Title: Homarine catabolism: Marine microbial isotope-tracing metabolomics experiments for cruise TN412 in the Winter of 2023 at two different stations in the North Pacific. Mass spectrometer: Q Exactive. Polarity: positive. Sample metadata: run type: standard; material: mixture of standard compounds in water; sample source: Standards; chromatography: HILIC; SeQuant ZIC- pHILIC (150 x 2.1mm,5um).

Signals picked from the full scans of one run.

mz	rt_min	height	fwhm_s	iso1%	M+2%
193.134	12.43	3.7e4	22	-	-
152.082	12.43	3.1e4	15	-	-
383.043	12.43	3.0e4	7	-	-
311.058	12.45	1.7e5	10	-	-
251.124	12.45	9.6e4	10	-	-
389.060	12.45	5.7e4	11	-	-
173.059	12.45	5.2e4	14	-	-
235.006	12.45	5.1e4	16	-	-
276.033	12.45	4.6e4	11	-	-
360.987	12.45	4.1e4	13	-	-
438.160	12.45	3.5e4	7	-	-
157.032	12.45	3.2e4	11	-	-
100.025	12.45	3.0e4	35	-	-
131.047	12.45	2.8e4	10	-	-
234.035	12.46	1.6e5	12	-	-
367.078	12.46	1.4e5	9	-	-
144.066	12.46	1.3e5	10	-	-
423.141	12.46	7.3e4	9	-	-
180.010	12.46	5.8e4	15	-	-
60.058	12.46	5.0e4	5	-	-
488.065	12.46	4.9e4	10	-	-
290.030	12.46	4.6e4	10	-	-
180.077	12.46	3.7e4	12	-	-
250.093	12.46	3.2e4	7	-	-
114.128	12.46	3.1e4	18	-	-
91.055	12.48	1.4e5	33	-	-
164.082	12.48	6.7e4	11	-	-
66.035	12.48	3.9e4	12	-	-
73.077	12.48	3.6e4	14	-	-
90.034	12.48	3.5e4	13	-	-
247.003	12.49	5.5e4	16	-	-
179.018	12.49	3.1e4	14	-	-
139.123	12.49	2.6e4	8	-	-
213.087	12.51	1.5e5	13	-	-
215.088	12.51	4.5e4	7	-	-
211.993	12.51	3.6e4	13	-	-
368.971	12.51	3.2e4	7	-	-
374.988	12.51	3.2e4	11	-	-
304.248	12.51	2.9e4	8	-	-
150.019	12.52	8.0e4	11	-	-
216.095	12.52	5.4e4	12	-	-
193.988	12.52	4.9e4	15	-	-
346.989	12.52	4.1e4	7	-	-
265.012	12.52	3.0e4	13	-	-
143.040	12.54	1.1e5	104	-	-
185.056	12.54	1.1e5	11	-	-
264.975	12.54	1.0e5	17	-	-
350.990	12.54	8.0e4	6	-	-
169.026	12.54	7.6e4	10	-	-
219.041	12.54	7.1e4	16	-	-
219.963	12.54	5.4e4	14	-	-
217.013	12.54	4.9e4	10	-	-
344.973	12.54	4.4e4	8	-	-
330.073	12.54	3.8e4	9	-	-
152.128	12.54	3.5e4	6	-	-
353.006	12.54	3.2e4	6	-	-
229.082	12.54	3.1e4	6	-	-
142.004	12.54	3.1e4	5	-	-
124.087	12.56	1.5e5	10	-	-
288.029	12.56	1.2e5	16	-	-
136.006	12.56	8.3e4	11	-	-
205.985	12.56	6.1e4	10	-	-
358.985	12.56	5.2e4	8	-	-
231.994	12.56	4.7e4	6	-	-
116.993	12.56	3.9e4	5	-	-
324.077	12.56	3.8e4	28	-	-
266.971	12.56	3.2e4	16	-	-
157.097	12.56	3.2e4	21	-	-
372.972	12.56	2.7e4	6	-	-
241.004	12.56	2.5e4	8	-	-
67.042	12.56	2.4e4	11	-	-
197.981	12.57	7.8e4	10	-	-
254.972	12.57	6.2e4	8	-	-
74.024	12.57	4.1e4	10	-	-
366.955	12.57	2.9e4	5	-	-
232.990	12.59	1.0e5	12	-	-
60.058	12.59	5.6e4	17	-	-
241.130	12.59	3.6e4	10	-	-
85.077	12.59	3.0e4	5	-	-
158.081	12.59	2.8e4	7	-	-
143.082	12.60	1.1e5	5	-	-
87.092	12.60	1.0e5	4	-	-
132.102	12.60	8.9e4	4	-	-
337.011	12.60	5.3e4	7	-	-
159.076	12.60	4.9e4	8	-	-
112.051	12.60	4.6e4	15	-	-
238.995	12.60	4.0e4	10	-	-
141.113	12.60	3.5e4	21	-	-
101.108	12.60	3.1e4	28	-	-
352.976	12.60	3.0e4	7	-	-
237.961	12.60	2.8e4	6	-	-
76.076	12.60	2.7e4	20	-	-
89.060	12.60	2.6e4	24	-	-
295.063	12.62	6.4e4	9	-	-
456.075	12.62	2.7e4	9	-	-
317.045	12.63	4.9e4	9	-	-
293.047	12.65	7.3e4	9	-	-
112.087	12.65	3.8e4	20	-	-
358.993	12.65	2.6e4	4	-	-
339.027	12.65	2.3e4	8	-	-
512.138	12.66	4.1e4	8	-	-
202.000	12.66	3.4e4	11	-	-
164.038	12.66	2.9e4	10	-	-
123.011	12.68	1.1e5	9	-	-
219.011	12.68	6.0e4	10	-	-
217.977	12.68	5.4e4	9	-	-
256.166	12.68	2.8e4	62	-	-
395.090	12.68	2.8e4	6	-	-
279.068	12.69	1.7e5	7	-	-
440.080	12.69	8.0e4	8	-	-
373.107	12.69	7.4e4	9	-	-
399.145	12.69	7.2e4	39	-	-
473.941	12.69	2.8e4	10	-	-
243.026	12.69	2.6e4	11	-	-
301.050	12.71	9.7e4	8	-	-
260.038	12.71	8.9e4	12	-	-
323.032	12.71	7.5e4	8	-	-
259.004	12.71	5.3e4	9	-	-
244.060	12.71	4.6e4	11	-	-
203.034	12.71	4.5e4	10	-	-
203.046	12.71	3.5e4	11	-	-
122.027	12.71	3.2e4	14	-	-
323.020	12.71	3.2e4	7	-	-
468.986	12.71	2.5e4	8	-	-
177.994	12.72	5.1e4	12	-	-
345.014	12.72	4.1e4	8	-	-
351.937	12.72	2.3e4	24	-	-
223.994	12.74	9.3e4	9	-	-
87.092	12.74	7.5e4	4	-	-
199.976	12.74	4.1e4	10	-	-
803.146	12.74	4.0e4	8	-	-
283.949	12.74	3.1e4	10	-	-
338.997	12.74	3.0e4	7	-	-
361.035	12.74	2.9e4	7	-	-
141.037	12.74	2.8e4	15	-	-
114.066	12.74	2.7e4	12	-	-
85.077	12.74	2.5e4	4	-	-
332.562	12.76	1.6e5	12	-	-
124.087	12.76	1.6e5	7	-	-
445.165	12.76	3.6e4	13	-	-
77.039	12.76	3.4e4	38	-	-
301.106	12.77	6.1e4	8	-	-
367.052	12.77	3.7e4	6	-	-
345.058	12.77	2.5e4	5	-	-
345.070	12.79	5.1e4	6	-	-
241.003	12.79	3.0e4	16	-	-
323.088	12.79	2.8e4	6	-	-
200.032	12.80	8.3e4	10	-	-
686.099	12.80	7.1e4	13	31	-
294.952	12.80	4.9e4	23	-	-
333.063	12.80	4.6e4	13	-	-
412.057	12.80	4.3e4	11	-	-
246.020	12.80	3.8e4	10	-	-
112.050	12.80	3.4e4	17	-	-
395.146	12.80	3.2e4	10	-	-
383.074	12.80	3.0e4	6	-	-
542.068	12.80	2.7e4	11	-	-
323.076	12.80	2.4e4	6	-	-
212.033	12.80	2.3e4	21	-	-
60.058	12.82	5.2e4	6	-	-
240.053	12.82	4.4e4	9	-	-
345.115	12.82	3.6e4	6	-	-
345.127	12.82	3.4e4	6	-	-
432.070	12.82	2.4e4	7	-	-
241.050	12.83	1.2e5	9	-	-
113.110	12.83	1.0e5	24	-	-
225.072	12.83	6.7e4	10	-	-
389.091	12.83	3.4e4	6	-	-
361.092	12.83	3.4e4	7	-	-
222.014	12.83	3.3e4	7	-	-
112.174	12.83	3.0e4	7	-	-
263.032	12.85	9.2e4	9	-	-
247.054	12.85	7.1e4	9	-	-
166.047	12.85	6.5e4	9	-	-
261.997	12.85	4.3e4	12	-	-
120.972	12.85	2.7e4	19	-	-
375.938	12.85	2.5e4	21	-	-
228.022	12.86	1.2e5	9	-	-
185.092	12.86	4.2e4	11	-	-
203.956	12.86	2.6e4	17	-	-
113.071	12.86	2.6e4	22	-	-
209.069	12.88	3.8e4	22	-	-
202.922	12.88	3.2e4	25	-	-
208.935	12.88	2.8e4	15	-	-
166.064	12.88	2.6e4	29	-	-
186.944	12.88	2.5e4	22	-	-
164.067	12.89	1.4e5	203	-	-
221.017	12.89	3.4e4	25	-	-
251.054	12.89	2.6e4	19	-	-
197.017	12.91	3.7e4	27	-	-
180.044	12.91	3.7e4	72	-	-
261.121	12.92	5.4e4	56	-	-
140.986	12.92	4.5e4	32	-	-
374.903	12.92	3.0e4	17	-	-
255.029	12.94	7.5e4	9	-	-
124.041	12.94	5.6e4	29	-	-
261.033	12.94	4.3e4	10	-	-
235.993	12.94	2.8e4	9	-	-
242.001	12.96	8.2e4	7	-	-
277.011	12.96	5.5e4	7	-	-
101.024	12.96	4.8e4	10	-	-
130.050	12.96	4.1e4	12	-	-
335.064	12.96	3.9e4	14	-	-
275.977	12.96	3.1e4	5	-	-
604.043	12.96	3.0e4	15	-	-
254.033	12.96	2.6e4	6	-	-
140.034	12.97	1.5e5	9	-	-
582.061	12.97	1.2e5	12	23	-
409.125	12.97	1.1e5	10	17	-
248.026	12.97	8.6e4	12	-	-
237.108	12.97	7.1e4	10	-	-
395.067	12.97	6.4e4	6	-	-
239.051	12.97	5.8e4	8	-	-
392.033	12.97	4.5e4	9	-	-
562.135	12.97	4.3e4	10	-	-
276.015	12.97	4.1e4	8	-	-
417.049	12.97	3.8e4	6	-	-
421.063	12.97	3.3e4	16	-	-
317.983	12.97	2.8e4	8	-	-
279.119	13.00	5.2e4	9	-	-
199.035	13.00	2.7e4	8	-	-
386.016	13.00	2.5e4	5	-	-
263.099	13.02	6.5e4	11	-	-
535.198	13.02	3.7e4	6	-	-
176.093	13.02	2.4e4	59	-	-
186.185	13.02	2.3e4	15	-	-
561.082	13.03	8.5e4	14	29	-
325.113	13.03	6.5e4	12	-	-
82.053	13.03	2.5e4	46	-	-
190.048	13.05	6.0e4	9	-	-
422.097	13.05	5.7e4	13	-	-
382.083	13.05	3.4e4	7	-	-
142.123	13.05	2.5e4	19	-	-
236.017	13.05	2.5e4	15	-	-
537.120	13.06	1.4e5	8	-	-
707.222	13.06	1.4e5	9	29	-
515.137	13.06	1.4e5	8	-	-
559.102	13.06	7.2e4	9	-	-
449.088	13.06	4.8e4	16	-	-
322.070	13.06	4.3e4	8	-	-
702.266	13.06	4.2e4	8	-	-
367.017	13.06	3.9e4	7	-	-
105.070	13.06	3.1e4	28	-	-
85.029	13.06	3.0e4	15	-	-
258.127	13.08	8.1e4	30	-	-
345.035	13.08	7.9e4	8	-	-
60.058	13.08	5.9e4	28	-	-
406.119	13.08	4.6e4	15	28	-
615.094	13.08	3.4e4	8	-	-
112.076	13.08	2.4e4	6	-	-
420.332	13.08	2.3e4	9	-	-
272.980	13.09	8.9e4	11	-	-
220.133	13.09	5.5e4	57	-	-
388.999	13.09	4.6e4	8	-	-
143.082	13.09	4.0e4	6	-	-
112.051	13.09	3.9e4	9	-	-
463.070	13.09	3.4e4	11	-	-
241.003	13.09	3.2e4	17	-	-
511.097	13.09	3.1e4	6	-	-
368.993	13.09	2.8e4	4	-	-
174.998	13.11	1.3e5	9	-	-
387.087	13.11	1.0e5	15	-	-
242.042	13.11	6.5e4	10	-	-
406.090	13.11	3.7e4	9	-	-
294.962	13.11	3.1e4	14	-	-
292.967	13.11	2.6e4	5	-	-
405.085	13.11	2.5e4	13	-	-
165.113	13.11	2.5e4	31	-	-
232.959	13.11	2.5e4	7	-	-
257.999	13.11	2.4e4	15	-	-
112.421	13.11	2.3e4	10	-	-
517.115	13.12	6.0e4	8	-	-
210.008	13.12	3.4e4	10	-	-
234.022	13.12	2.4e4	9	-	-
196.980	13.14	5.4e4	10	-	-
375.938	13.14	2.6e4	11	-	-
273.976	13.14	2.4e4	15	-	-
238.967	13.16	4.3e4	17	-	-
178.071	13.16	2.5e4	27	-	-
197.008	13.16	2.4e4	27	-	-
63.064	13.17	3.1e4	62	-	-
251.034	13.17	2.6e4	8	-	-
802.083	13.19	2.8e4	9	-	-
171.138	13.22	2.7e4	26	-	-
186.076	13.25	8.3e4	12	-	-
674.036	13.25	6.2e4	9	-	-
668.020	13.25	4.9e4	8	-	-
105.070	13.25	2.9e4	7	-	-
383.400	13.25	2.8e4	74	-	-
646.038	13.26	8.4e4	11	23	-
96.045	13.26	7.5e4	20	-	-
405.010	13.26	6.4e4	10	-	-
422.036	13.26	5.5e4	10	-	-
426.992	13.26	3.2e4	16	-	-
273.148	13.26	2.7e4	6	-	-
126.055	13.26	2.5e4	22	-	-
214.969	13.30	1.2e5	17	-	-
112.051	13.30	4.1e4	18	-	-
181.122	13.30	2.7e4	82	-	-
291.005	13.30	2.4e4	10	-	-
171.005	13.31	1.4e5	11	-	-
777.093	13.31	3.3e4	6	69	-
270.148	13.31	3.3e4	15	-	-
821.055	13.31	2.6e4	9	-	-
149.117	13.31	2.4e4	24	-	-
160.097	13.31	2.3e4	72	-	-
91.055	13.33	1.3e5	490	-	-
113.109	13.33	1.0e5	10	-	-
822.052	13.33	3.5e4	7	-	-
257.153	13.33	2.5e4	15	-	-
124.087	13.34	1.8e5	128	-	-
188.032	13.34	6.1e4	10	-	-
176.962	13.34	3.8e4	14	-	-
799.074	13.34	3.7e4	10	78	-
140.107	13.34	3.1e4	139	-	-
105.070	13.34	2.6e4	19	-	-
682.127	13.34	2.4e4	12	-	-
383.974	13.36	4.5e4	9	-	-
383.218	13.36	3.1e4	68	-	-
310.310	13.36	2.4e4	14	-	-
192.987	13.37	1.6e5	12	11	-
340.010	13.37	7.2e4	6	-	-
105.996	13.37	6.0e4	10	-	-
187.038	13.39	1.1e5	9	-	-
211.038	13.39	4.2e4	7	-	-
253.956	13.39	2.8e4	8	-	-
210.998	13.39	2.6e4	15	-	-
270.966	13.40	8.8e4	10	-	-
248.985	13.40	8.0e4	12	-	-
339.016	13.40	5.5e4	8	-	-
361.992	13.40	5.0e4	9	-	-
290.012	13.40	4.8e4	11	-	-
254.990	13.40	4.7e4	11	-	-
619.024	13.40	4.4e4	6	-	-
404.962	13.40	3.1e4	7	-	-
269.933	13.40	2.8e4	12	-	-
530.002	13.40	2.7e4	6	-	-
551.985	13.40	2.6e4	5	-	-
100.087	13.40	2.4e4	17	-	-
171.011	13.40	2.4e4	6	-	-
233.020	13.40	2.4e4	7	-	-
274.034	13.42	4.4e4	10	-	-
229.950	13.42	3.9e4	11	-	-
382.980	13.42	3.7e4	8	-	-
597.041	13.42	3.3e4	10	-	-
307.984	13.42	2.6e4	7	-	-
398.945	13.42	2.5e4	6	-	-
230.043	13.43	3.8e4	14	-	-
506.014	13.43	3.6e4	15	-	-
96.089	13.45	1.6e5	10	-	-
139.988	13.45	8.6e4	50	-	-
233.008	13.45	3.3e4	9	-	-
491.033	13.45	3.2e4	15	-	-
429.909	13.45	3.0e4	8	-	-
407.927	13.45	2.6e4	6	-	-
235.958	13.47	9.3e4	12	-	-
60.058	13.47	4.9e4	10	-	-
451.022	13.47	2.6e4	12	-	-
275.950	13.47	2.4e4	9	-	-
355.934	13.47	2.4e4	48	-	-
527.996	13.50	2.6e4	15	-	-
472.002	13.51	6.3e4	18	-	-
252.024	13.51	4.2e4	9	-	-
107.071	13.51	3.6e4	96	-	-
212.033	13.51	3.1e4	22	-	-
492.324	13.51	2.3e4	63	-	-
186.944	13.54	4.4e4	16	-	-
155.107	13.54	2.6e4	47	-	-
137.984	13.56	6.6e4	51	-	-
60.058	13.56	5.0e4	7	-	-
152.038	13.56	4.0e4	9	-	-
375.938	13.56	3.5e4	18	-	-
305.016	13.57	2.9e4	8	-	-
172.097	13.57	2.4e4	25	-	-
193.095	13.59	7.0e4	20	-	-
283.034	13.59	6.4e4	10	-	-
365.033	13.59	2.8e4	10	-	-
208.935	13.61	3.2e4	18	-	-
343.296	13.61	2.7e4	52	-	-
166.098	13.62	2.6e4	14	-	-
77.039	13.64	4.3e4	35	-	-
93.041	13.64	3.4e4	61	-	-
296.926	13.64	2.4e4	16	-	-
136.062	13.65	7.8e4	82	-	-
112.051	13.65	4.4e4	5	-	-
100.087	13.65	2.3e4	23	-	-
519.016	13.67	3.4e4	8	-	-
274.990	13.68	1.1e5	13	-	-
267.039	13.68	1.1e5	14	-	-
248.053	13.68	9.2e4	13	-	-
231.026	13.68	6.6e4	14	-	-
330.986	13.68	3.8e4	12	-	-
268.250	13.68	2.8e4	122	-	-
213.016	13.70	1.2e5	13	-	-
286.071	13.70	3.6e4	13	-	-
289.020	13.70	3.0e4	19	-	-
213.160	13.70	2.5e4	28	-	-
96.089	13.71	1.7e5	203	-	-
113.110	13.71	1.0e5	165	-	-
261.030	13.71	7.3e4	10	-	-
